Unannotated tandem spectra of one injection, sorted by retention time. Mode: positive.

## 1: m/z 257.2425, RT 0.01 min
115.0755 / 5; 131.1028 / 6; 137.0558 / 6; 163.0752 / 23; 163.1350 / 5; 165.9044 / 5; 201.1816 / 6; 215.1919 / 8; 221.1886 / 5; 257.2464 / 100.

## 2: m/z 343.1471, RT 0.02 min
105.0335 / 42; 106.0361 / 3; 145.0693 / 3; 163.0746 / 100; 164.0774 / 15; 165.0769 / 3; 205.1251 / 3; 226.8632 / 4; 295.1986 / 3; 297.0598 / 3.

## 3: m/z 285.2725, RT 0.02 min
97.0658 / 100; 101.0597 / 83; 111.0800 / 83; 145.1208 / 90; 181.1522 / 83; 182.1666 / 83; 209.0577 / 86; 223.2038 / 79; 265.1815 / 83; 277.0674 / 86.

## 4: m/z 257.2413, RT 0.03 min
107.0870 / 46; 117.0926 / 98; 163.0751 / 100; 163.1502 / 46; 164.0809 / 46; 167.1384 / 52; 195.1745 / 50; 200.8621 / 46; 239.1252 / 79; 239.2393 / 46.

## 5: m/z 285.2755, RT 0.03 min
101.0577 / 8; 109.0961 / 7; 121.1032 / 8; 125.0974 / 13; 135.1135 / 7; 197.0064 / 7; 223.2394 / 8; 267.2542 / 7; 283.0327 / 7; 285.2760 / 100.

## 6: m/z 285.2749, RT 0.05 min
125.0952 / 5; 137.0953 / 6; 153.1258 / 8; 157.1273 / 7; 201.1817 / 6; 221.0466 / 6; 249.0334 / 6; 263.0907 / 8; 265.2584 / 7; 285.2779 / 100.

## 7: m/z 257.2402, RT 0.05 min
103.0744 / 90; 111.0798 / 80; 125.0551 / 83; 141.1285 / 100; 163.0725 / 93; 172.9402 / 93; 173.1572 / 83; 207.0344 / 80; 228.1106 / 90; 239.1328 / 87.

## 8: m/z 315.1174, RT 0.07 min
105.0334 / 14; 106.0331 / 4; 109.1002 / 4; 149.0591 / 100; 150.0634 / 19; 151.0631 / 7; 177.0903 / 12; 271.2603 / 4; 274.1791 / 4; 295.2019 / 4.

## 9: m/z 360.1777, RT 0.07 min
105.0337 / 33; 106.0363 / 7; 163.0745 / 100; 164.0746 / 12; 183.0343 / 4; 294.3690 / 4; 328.6820 / 4; 331.2244 / 6; 343.1485 / 5; 344.1572 / 6.

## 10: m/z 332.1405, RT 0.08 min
105.0326 / 24; 106.0361 / 4; 133.1160 / 4; 145.9686 / 4; 149.0591 / 100; 150.0609 / 12; 158.0257 / 4; 175.9151 / 4; 312.1069 / 4; 315.1187 / 5.

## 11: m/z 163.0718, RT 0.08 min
100.9298 / 6; 105.0326 / 42; 106.0393 / 5; 121.9715 / 9; 127.0776 / 7; 139.9859 / 5; 145.9950 / 7; 149.9856 / 6; 163.0745 / 100.

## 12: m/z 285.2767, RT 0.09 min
111.0788 / 5; 121.1027 / 9; 139.1075 / 6; 153.1234 / 6; 168.1500 / 5; 218.0654 / 7; 247.2392 / 9; 273.0775 / 5; 283.1498 / 7; 285.2768 / 100.

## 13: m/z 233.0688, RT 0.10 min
140.9915 / 56; 167.9670 / 53; 176.1156 / 60; 178.9634 / 58; 179.0018 / 70; 197.0124 / 56; 208.0627 / 65; 209.0639 / 86; 218.0750 / 100; 231.2230 / 58.

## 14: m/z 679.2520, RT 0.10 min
243.0955 / 5; 336.1637 / 5; 337.1028 / 67; 338.1111 / 14; 364.1726 / 7; 365.1346 / 100; 366.1397 / 23; 367.1450 / 6; 538.9954 / 5; 569.4390 / 5.

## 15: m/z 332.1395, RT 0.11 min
105.0321 / 31; 149.0592 / 100; 150.0636 / 12; 151.0646 / 13; 152.1041 / 6; 192.0953 / 7; 205.0881 / 5; 242.8259 / 6; 243.8835 / 5; 315.1216 / 10.

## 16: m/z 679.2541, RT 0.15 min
320.1559 / 6; 337.1030 / 100; 338.1076 / 25; 339.1082 / 7; 365.1342 / 96; 366.1379 / 20; 388.2322 / 5; 440.1897 / 5; 517.6735 / 5; 523.5298 / 5.

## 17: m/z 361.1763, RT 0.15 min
76.8954 / 5; 105.0332 / 29; 114.1114 / 4; 158.0158 / 4; 163.0747 / 100; 164.0777 / 12; 223.2394 / 4; 245.0741 / 4; 301.1377 / 7; 359.2080 / 4.

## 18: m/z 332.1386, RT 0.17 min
96.0897 / 5; 105.0311 / 12; 149.0597 / 100; 150.0613 / 30; 151.0614 / 5; 217.0155 / 5; 235.0874 / 5; 285.0531 / 6; 311.9348 / 5; 320.1914 / 5.

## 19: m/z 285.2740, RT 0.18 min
97.0992 / 4; 135.1144 / 5; 143.1050 / 3; 153.1281 / 5; 154.9814 / 4; 217.1091 / 4; 247.2405 / 5; 265.2575 / 9; 283.2603 / 6; 285.2766 / 100.

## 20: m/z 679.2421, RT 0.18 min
243.0961 / 4; 337.1039 / 46; 338.1030 / 6; 339.1077 / 9; 365.1325 / 100; 366.1369 / 21; 367.1393 / 5; 417.0872 / 7; 452.9909 / 4; 544.6177 / 4.

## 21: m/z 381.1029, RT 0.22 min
189.0955 / 12; 203.0525 / 100; 224.0424 / 12; 241.0017 / 15; 244.1074 / 19; 252.0106 / 12; 276.0889 / 13; 292.0544 / 12; 328.0519 / 12; 379.1365 / 25.

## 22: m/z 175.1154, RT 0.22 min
113.0701 / 7; 116.0693 / 9; 128.0202 / 2; 130.0966 / 4; 144.0138 / 5; 157.1069 / 3; 158.0926 / 4; 159.0759 / 56; 160.0774 / 5; 175.1185 / 100.

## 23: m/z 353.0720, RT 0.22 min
159.0742 / 39; 173.0332 / 39; 175.1177 / 40; 189.0129 / 56; 198.0833 / 100; 203.0493 / 59; 248.0585 / 55; 264.0749 / 38; 281.0718 / 39; 351.0624 / 40.

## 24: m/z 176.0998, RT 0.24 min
113.0712 / 11; 114.0555 / 3; 116.0694 / 11; 130.0978 / 4; 158.0923 / 5; 159.0758 / 100; 160.0787 / 6; 176.1034 / 31.

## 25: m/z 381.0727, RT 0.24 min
156.0756 / 3; 188.0688 / 3; 198.0826 / 9; 199.0932 / 3; 200.0429 / 3; 203.0520 / 100; 204.0537 / 4; 265.0308 / 3; 290.0731 / 3; 378.1398 / 3.

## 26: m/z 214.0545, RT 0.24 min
116.0694 / 11; 128.9853 / 13; 130.0487 / 11; 152.0300 / 15; 156.0749 / 17; 173.0422 / 10; 192.0517 / 14; 195.0867 / 10; 203.0404 / 9; 214.0582 / 100.

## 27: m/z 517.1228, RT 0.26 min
156.0752 / 30; 159.0764 / 31; 175.1150 / 19; 176.1030 / 45; 178.0564 / 21; 265.1430 / 29; 308.1055 / 19; 365.1077 / 18; 381.1075 / 36; 515.1650 / 100.

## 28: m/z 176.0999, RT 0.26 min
113.0699 / 15; 114.0538 / 3; 115.0856 / 5; 116.0699 / 9; 130.0965 / 5; 158.0925 / 4; 159.0761 / 100; 160.0770 / 11; 161.0774 / 3; 176.1028 / 41.

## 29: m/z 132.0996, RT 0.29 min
112.0846 / 3; 113.0456 / 3; 115.0864 / 4; 116.0332 / 20; 116.0694 / 14; 117.0748 / 5; 130.0491 / 71; 130.0906 / 5; 130.1586 / 4; 132.1013 / 100.

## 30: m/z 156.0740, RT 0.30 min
93.0256 / 2; 93.0439 / 8; 95.0600 / 4; 108.0313 / 2; 110.0708 / 59; 111.0729 / 5; 113.0710 / 2; 118.1217 / 2; 147.0684 / 2; 156.0765 / 100.

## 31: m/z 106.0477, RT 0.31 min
104.1058 / 100; 106.0495 / 88.

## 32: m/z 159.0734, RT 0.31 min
95.0518 / 8; 111.0743 / 8; 113.0702 / 64; 113.0970 / 10; 115.0871 / 9; 141.0902 / 24; 146.0743 / 8; 157.0251 / 8; 157.0811 / 59; 159.0755 / 100.

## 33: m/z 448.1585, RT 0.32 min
97.0294 / 10; 105.0333 / 8; 106.0486 / 100; 107.0561 / 8; 127.0395 / 7; 132.1028 / 10; 163.0725 / 24; 164.0799 / 9; 181.0466 / 9; 343.1547 / 7.

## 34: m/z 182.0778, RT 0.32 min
91.0542 / 26; 95.0488 / 13; 111.0400 / 13; 119.0489 / 31; 123.0427 / 34; 136.0751 / 81; 165.0535 / 100; 165.0892 / 29; 166.0600 / 19; 182.0807 / 73.

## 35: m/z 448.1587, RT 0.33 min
105.0321 / 10; 106.0496 / 100; 132.0998 / 26; 134.0430 / 15; 139.0459 / 8; 163.0744 / 31; 203.0545 / 12; 268.1682 / 9; 325.1129 / 13; 448.1609 / 15.

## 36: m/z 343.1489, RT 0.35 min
95.0519 / 7; 97.0314 / 6; 105.0336 / 33; 116.0715 / 7; 120.0817 / 7; 163.0746 / 100; 164.0787 / 13; 181.0497 / 19; 183.0985 / 11; 327.1963 / 10.

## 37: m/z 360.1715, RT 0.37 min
105.0327 / 28; 106.0355 / 6; 163.0744 / 100; 164.0775 / 15; 165.0526 / 4; 182.0822 / 7; 231.0880 / 5; 291.2324 / 3; 343.1482 / 12; 344.1549 / 6.

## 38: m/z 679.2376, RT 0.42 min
164.0783 / 5; 219.9276 / 5; 235.1270 / 5; 259.1231 / 6; 327.1842 / 6; 337.1017 / 59; 338.1061 / 8; 339.1776 / 5; 365.1335 / 100; 366.1373 / 15.

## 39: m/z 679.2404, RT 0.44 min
326.0883 / 4; 337.0560 / 4; 337.1024 / 55; 338.1028 / 9; 365.1337 / 100; 365.3875 / 5; 366.1352 / 23; 427.6618 / 4; 431.5229 / 4; 552.0247 / 4.

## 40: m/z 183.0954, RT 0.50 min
99.0808 / 8; 119.0505 / 10; 123.0401 / 16; 126.9678 / 9; 129.0258 / 9; 163.0656 / 10; 172.0549 / 10; 181.0809 / 22; 181.1375 / 9; 183.0983 / 100.

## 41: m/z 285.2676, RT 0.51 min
103.0742 / 57; 113.0577 / 42; 152.0559 / 66; 153.1264 / 72; 171.0957 / 52; 195.1754 / 55; 215.1942 / 68; 247.2438 / 100; 265.2541 / 63; 283.1512 / 66.

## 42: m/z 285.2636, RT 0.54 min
161.0844 / 65; 173.1486 / 67; 181.1696 / 65; 184.9597 / 65; 248.2416 / 95; 251.1492 / 65; 265.1779 / 65; 265.2459 / 98; 266.2592 / 100; 283.1458 / 85.

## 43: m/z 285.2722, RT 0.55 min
103.0753 / 44; 111.1168 / 69; 113.9648 / 71; 126.0977 / 46; 131.1017 / 46; 163.1467 / 100; 223.0848 / 44; 241.2171 / 44; 265.2508 / 56; 269.1490 / 44.

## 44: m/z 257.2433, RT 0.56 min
109.0960 / 8; 121.0999 / 8; 131.0936 / 6; 164.0809 / 9; 181.0974 / 7; 187.1653 / 6; 198.1241 / 6; 205.9972 / 6; 239.1286 / 10; 257.2461 / 100.

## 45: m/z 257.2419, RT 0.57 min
103.0702 / 51; 129.0665 / 47; 145.1290 / 53; 163.0762 / 100; 167.1408 / 47; 219.2076 / 51; 229.0092 / 59; 237.2157 / 51; 239.2375 / 51; 255.0840 / 53.

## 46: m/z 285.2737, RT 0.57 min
103.0754 / 39; 105.0323 / 36; 109.0995 / 57; 115.0754 / 41; 126.0955 / 39; 129.0890 / 54; 197.0955 / 41; 215.1479 / 36; 243.2256 / 36; 266.2539 / 100.

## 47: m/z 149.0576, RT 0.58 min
91.0552 / 5; 104.0514 / 6; 105.0328 / 30; 112.0268 / 5; 120.0787 / 6; 121.0283 / 9; 137.0207 / 6; 147.1117 / 5; 149.0589 / 100.

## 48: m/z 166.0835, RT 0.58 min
103.0538 / 15; 120.0800 / 100; 121.0836 / 9; 125.9861 / 8; 147.0442 / 6; 149.0580 / 8; 149.1182 / 7; 150.0671 / 8; 164.0776 / 7; 166.0849 / 43.

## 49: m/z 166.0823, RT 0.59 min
93.0689 / 8; 100.9737 / 5; 103.0543 / 25; 104.0575 / 7; 120.0798 / 100; 121.0829 / 16; 131.0709 / 5; 149.0588 / 7; 149.1182 / 7; 166.0856 / 50.

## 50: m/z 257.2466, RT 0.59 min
105.0353 / 5; 135.0197 / 5; 148.1214 / 5; 175.0880 / 6; 180.9128 / 5; 183.1095 / 5; 195.1688 / 5; 236.0853 / 6; 252.0259 / 5; 257.2468 / 100.

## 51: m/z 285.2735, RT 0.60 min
84.8821 / 11; 95.0867 / 8; 149.1346 / 10; 153.1577 / 8; 191.0660 / 9; 241.2483 / 9; 247.2340 / 12; 257.0693 / 9; 266.1436 / 13; 285.2770 / 100.

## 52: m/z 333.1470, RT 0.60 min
105.0326 / 26; 106.0361 / 5; 149.0593 / 100; 150.0608 / 22; 156.1469 / 5; 167.0695 / 5; 195.0355 / 5; 228.1105 / 5; 233.0859 / 5; 315.1208 / 13.

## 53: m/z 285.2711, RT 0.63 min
149.1290 / 55; 157.1231 / 51; 187.1664 / 45; 243.2357 / 60; 247.2411 / 67; 249.1464 / 43; 257.2480 / 49; 265.2461 / 81; 266.9910 / 44; 283.2612 / 100.

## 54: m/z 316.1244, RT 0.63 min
105.0335 / 26; 136.0521 / 4; 149.0594 / 100; 150.0621 / 17; 166.0865 / 9; 177.0900 / 12; 243.1575 / 4; 255.0430 / 4; 277.1236 / 4; 299.1342 / 5.

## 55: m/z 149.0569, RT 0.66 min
105.0340 / 12; 110.9749 / 4; 128.9502 / 3; 130.0065 / 4; 131.1073 / 3; 132.0030 / 9; 139.0366 / 4; 147.0443 / 4; 149.0593 / 100.

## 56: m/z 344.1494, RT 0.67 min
105.0330 / 38; 106.0375 / 4; 163.0746 / 100; 164.0792 / 17; 179.0857 / 4; 185.0769 / 5; 200.0822 / 4; 221.0702 / 3; 254.0184 / 4; 257.0694 / 3.

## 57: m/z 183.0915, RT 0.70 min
97.0627 / 32; 97.9685 / 84; 125.0586 / 41; 141.9583 / 67; 145.0692 / 33; 159.9688 / 100; 165.0883 / 77; 167.1063 / 74; 181.0803 / 77; 181.1225 / 56.

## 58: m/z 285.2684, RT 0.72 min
113.0541 / 59; 113.0942 / 54; 135.1130 / 100; 142.9339 / 54; 153.0864 / 61; 197.0426 / 52; 248.0085 / 57; 251.1966 / 54; 265.2525 / 65; 283.1510 / 57.

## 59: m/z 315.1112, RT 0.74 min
105.0324 / 37; 148.9429 / 3; 149.0591 / 100; 150.0633 / 13; 152.9291 / 5; 177.0853 / 7; 178.0929 / 4; 179.0538 / 3; 183.1150 / 4; 273.0052 / 3.

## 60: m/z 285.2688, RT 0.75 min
103.0748 / 89; 153.1283 / 100; 163.1469 / 66; 164.8356 / 57; 173.1556 / 57; 199.2086 / 57; 243.2347 / 60; 247.2366 / 70; 266.2558 / 72; 267.1567 / 66.

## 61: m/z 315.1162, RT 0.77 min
105.0330 / 36; 149.0586 / 100; 150.0639 / 18; 151.0441 / 5; 159.0470 / 5; 177.0916 / 15; 184.1063 / 5; 195.0743 / 5; 200.1412 / 5; 299.1672 / 5.

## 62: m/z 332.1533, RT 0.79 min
105.0327 / 29; 115.0520 / 6; 149.0584 / 100; 150.0619 / 14; 181.0466 / 7; 203.0545 / 5; 236.1067 / 10; 240.0117 / 5; 252.0355 / 5; 314.9549 / 6.

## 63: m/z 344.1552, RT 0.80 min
105.0329 / 49; 149.0569 / 7; 153.0618 / 8; 163.0748 / 100; 164.0775 / 24; 195.0494 / 7; 246.0617 / 7; 296.1317 / 6; 327.2346 / 7; 342.1721 / 6.

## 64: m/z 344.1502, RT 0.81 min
105.0329 / 29; 139.9829 / 6; 162.9547 / 5; 163.0740 / 100; 164.0778 / 20; 183.1032 / 5; 192.9946 / 5; 257.0950 / 5; 271.1032 / 5; 279.0564 / 5.

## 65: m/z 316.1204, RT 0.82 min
105.0339 / 25; 106.0376 / 10; 149.0592 / 100; 150.0627 / 6; 177.0896 / 14; 178.0865 / 5; 196.1032 / 6; 244.0325 / 5; 256.0727 / 6; 279.1096 / 6.

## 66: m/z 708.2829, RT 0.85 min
140.0817 / 5; 243.1017 / 5; 272.9854 / 6; 336.7909 / 5; 365.1346 / 100; 366.1374 / 36; 366.2279 / 5; 367.1401 / 12; 389.0630 / 6; 465.1655 / 5.

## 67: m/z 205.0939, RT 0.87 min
105.0663 / 14; 117.0520 / 12; 131.0845 / 11; 143.9340 / 10; 146.0597 / 20; 169.0819 / 12; 188.0692 / 100; 189.0747 / 15; 194.9356 / 10; 203.1365 / 14.

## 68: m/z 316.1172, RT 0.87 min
105.0332 / 27; 106.0361 / 9; 109.1044 / 5; 149.0587 / 100; 150.0613 / 19; 151.0643 / 6; 171.1044 / 6; 177.0896 / 13; 239.0455 / 6; 281.1860 / 7.

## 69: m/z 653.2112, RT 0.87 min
149.0593 / 6; 261.9536 / 5; 294.9286 / 5; 337.1021 / 100; 338.1113 / 20; 339.1129 / 11; 365.1330 / 5; 456.5483 / 5; 484.0358 / 6; 498.1119 / 5.

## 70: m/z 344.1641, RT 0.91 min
105.0330 / 47; 106.0345 / 9; 157.0849 / 5; 163.0748 / 100; 164.0780 / 17; 165.0786 / 6; 171.0966 / 5; 216.0968 / 6; 257.0948 / 6; 305.1529 / 6.

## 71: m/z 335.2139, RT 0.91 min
105.0353 / 60; 106.0355 / 31; 112.9230 / 26; 149.0591 / 100; 151.0686 / 26; 151.1101 / 27; 192.0373 / 26; 204.0131 / 23; 225.1116 / 26; 335.2188 / 44.

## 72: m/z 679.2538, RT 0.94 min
321.8122 / 4; 335.2202 / 6; 337.1042 / 66; 338.1048 / 9; 365.1329 / 100; 366.1389 / 30; 367.2141 / 4; 464.8654 / 4; 467.0155 / 4; 491.5400 / 5.

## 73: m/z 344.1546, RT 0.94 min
105.0332 / 38; 106.0363 / 8; 123.0401 / 6; 131.9944 / 5; 163.0752 / 100; 164.0780 / 15; 199.1440 / 5; 305.2363 / 5; 318.2094 / 5; 322.0583 / 5.

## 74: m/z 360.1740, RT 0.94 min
105.0327 / 27; 106.0360 / 8; 149.0569 / 4; 163.0748 / 100; 164.0796 / 11; 199.0638 / 4; 209.0618 / 5; 288.0484 / 4; 321.1242 / 4; 358.2966 / 5.

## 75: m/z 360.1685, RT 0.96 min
105.0329 / 23; 163.0742 / 100; 164.0786 / 12; 165.0398 / 4; 181.0519 / 5; 218.9881 / 5; 303.2354 / 5; 317.2065 / 5; 324.9405 / 5; 358.2289 / 5.

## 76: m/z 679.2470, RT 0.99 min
105.0354 / 6; 267.9437 / 7; 295.0790 / 6; 337.1046 / 57; 338.1044 / 11; 365.1329 / 100; 366.1364 / 43; 509.0202 / 6; 586.1314 / 6; 647.5590 / 5.

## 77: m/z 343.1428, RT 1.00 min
105.0327 / 36; 106.0364 / 4; 125.0952 / 4; 163.0746 / 100; 164.0777 / 12; 183.1015 / 4; 209.0820 / 4; 221.0407 / 4; 270.0305 / 5; 313.2038 / 5.

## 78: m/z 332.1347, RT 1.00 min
105.0330 / 22; 149.0598 / 100; 150.0618 / 19; 151.0662 / 5; 243.1141 / 4; 279.0099 / 4; 313.9960 / 4; 315.1188 / 9; 316.1252 / 8; 330.1218 / 4.

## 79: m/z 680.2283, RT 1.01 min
188.0660 / 3; 207.0459 / 3; 261.1081 / 5; 337.1010 / 52; 338.1078 / 13; 365.1342 / 100; 366.1355 / 18; 367.1417 / 10; 391.0067 / 3; 463.1867 / 3.

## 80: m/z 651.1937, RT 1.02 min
262.9778 / 6; 307.1218 / 7; 312.8062 / 6; 315.9541 / 5; 337.1034 / 100; 338.1068 / 34; 339.1054 / 15; 365.1347 / 8; 398.0858 / 7; 495.5415 / 6.

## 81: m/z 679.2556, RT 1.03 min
105.0322 / 5; 184.1063 / 5; 337.1017 / 36; 338.1072 / 5; 353.1032 / 5; 365.1346 / 100; 366.1380 / 21; 491.1256 / 5; 570.9815 / 5; 619.8532 / 5.

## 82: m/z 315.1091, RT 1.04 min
105.0325 / 28; 127.0372 / 7; 149.0588 / 100; 149.0884 / 6; 150.0625 / 40; 151.0655 / 11; 157.0824 / 7; 177.0913 / 18; 246.0585 / 6; 261.1079 / 6.

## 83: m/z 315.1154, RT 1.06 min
105.0329 / 35; 149.0585 / 100; 150.0612 / 16; 165.0909 / 5; 183.0342 / 6; 197.0872 / 5; 215.0109 / 6; 215.9711 / 5; 222.0230 / 5; 256.1234 / 5.

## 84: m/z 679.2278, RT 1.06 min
243.0892 / 5; 337.1028 / 57; 338.1071 / 20; 365.1341 / 100; 366.1394 / 24; 368.1441 / 9; 411.0981 / 6; 483.9788 / 5; 520.4905 / 5; 561.9626 / 6.

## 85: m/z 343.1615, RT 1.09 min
105.0332 / 51; 106.0363 / 9; 107.0407 / 6; 163.0745 / 100; 164.0756 / 18; 178.0681 / 5; 183.0960 / 12; 269.0772 / 5; 293.0128 / 5; 303.0137 / 5.

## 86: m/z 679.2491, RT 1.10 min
257.1075 / 6; 269.1066 / 5; 296.0529 / 6; 337.1029 / 60; 338.1106 / 9; 347.6920 / 5; 365.1347 / 100; 366.1360 / 31; 367.1460 / 5; 454.8717 / 5.

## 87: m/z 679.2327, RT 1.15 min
141.0388 / 7; 163.0766 / 6; 337.1031 / 49; 338.1036 / 12; 365.1340 / 100; 366.1393 / 38; 370.8616 / 6; 439.8936 / 6; 461.1096 / 6; 641.0239 / 6.

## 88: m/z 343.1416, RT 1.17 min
105.0334 / 52; 106.0382 / 7; 163.0743 / 100; 164.0784 / 26; 177.0694 / 6; 181.0493 / 6; 183.0983 / 20; 277.0872 / 7; 317.1181 / 6; 326.0131 / 6.

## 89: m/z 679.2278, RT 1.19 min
183.0962 / 7; 198.0570 / 6; 256.9643 / 6; 337.1035 / 66; 338.1052 / 23; 363.0542 / 7; 365.1341 / 100; 366.1361 / 39; 444.9788 / 6; 644.1384 / 7.

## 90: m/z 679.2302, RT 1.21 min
153.0471 / 5; 177.0588 / 4; 261.1080 / 5; 337.1022 / 60; 338.1066 / 11; 365.1352 / 100; 366.1355 / 30; 367.1348 / 7; 409.9598 / 4; 523.5797 / 6.

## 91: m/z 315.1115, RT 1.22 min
105.0328 / 42; 106.0351 / 6; 149.0592 / 100; 150.0612 / 11; 177.0919 / 6; 194.0594 / 4; 209.1136 / 7; 271.9680 / 4; 272.9098 / 5; 289.0379 / 4.

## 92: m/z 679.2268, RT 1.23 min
289.0244 / 4; 321.2275 / 5; 337.1035 / 53; 338.1091 / 14; 365.1349 / 100; 366.1364 / 11; 368.1595 / 4; 553.4972 / 5; 631.5402 / 4; 652.0541 / 5.

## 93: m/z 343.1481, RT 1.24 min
105.0330 / 52; 106.0361 / 12; 136.0636 / 5; 163.0750 / 100; 164.0782 / 25; 165.0887 / 7; 282.0935 / 6; 283.1363 / 7; 308.0110 / 6; 341.3451 / 6.

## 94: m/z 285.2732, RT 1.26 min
111.0799 / 66; 113.0583 / 63; 123.1198 / 63; 135.1122 / 76; 139.1085 / 88; 159.1378 / 73; 186.0348 / 63; 187.1663 / 100; 195.1728 / 90; 215.1900 / 63.

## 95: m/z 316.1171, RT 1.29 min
105.0327 / 37; 106.0373 / 7; 149.0595 / 100; 150.0619 / 19; 151.0638 / 7; 157.0804 / 4; 177.0867 / 6; 198.9926 / 4; 237.0854 / 4; 251.0801 / 5.

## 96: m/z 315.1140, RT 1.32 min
105.0331 / 30; 106.0382 / 10; 149.0582 / 100; 150.0631 / 18; 177.0888 / 19; 197.0872 / 6; 197.9981 / 6; 215.0372 / 5; 231.0597 / 6; 313.2224 / 9.

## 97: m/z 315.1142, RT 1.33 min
105.0337 / 36; 106.0320 / 6; 149.0592 / 100; 150.0614 / 19; 161.0945 / 7; 182.0457 / 6; 243.0272 / 9; 255.0523 / 7; 277.1763 / 7; 285.0497 / 7.

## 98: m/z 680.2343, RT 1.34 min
124.1208 / 6; 153.0445 / 5; 303.0587 / 5; 307.0834 / 5; 320.0312 / 6; 337.1031 / 62; 338.1083 / 17; 339.1209 / 13; 365.1351 / 100; 366.1360 / 24.

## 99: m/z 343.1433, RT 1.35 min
105.0328 / 60; 106.0338 / 8; 128.0768 / 6; 163.0742 / 100; 164.0788 / 13; 165.0781 / 6; 181.0545 / 6; 183.0954 / 8; 209.1538 / 6; 290.0426 / 6.

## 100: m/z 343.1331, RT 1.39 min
105.0337 / 40; 163.0747 / 100; 164.0770 / 24; 181.0802 / 9; 183.0424 / 5; 183.0992 / 9; 236.9813 / 7; 283.0461 / 6; 285.0700 / 6; 341.2599 / 5.

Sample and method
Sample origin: Homo sapiens
Acquired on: maXis
Run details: material: skin swab
Dataset: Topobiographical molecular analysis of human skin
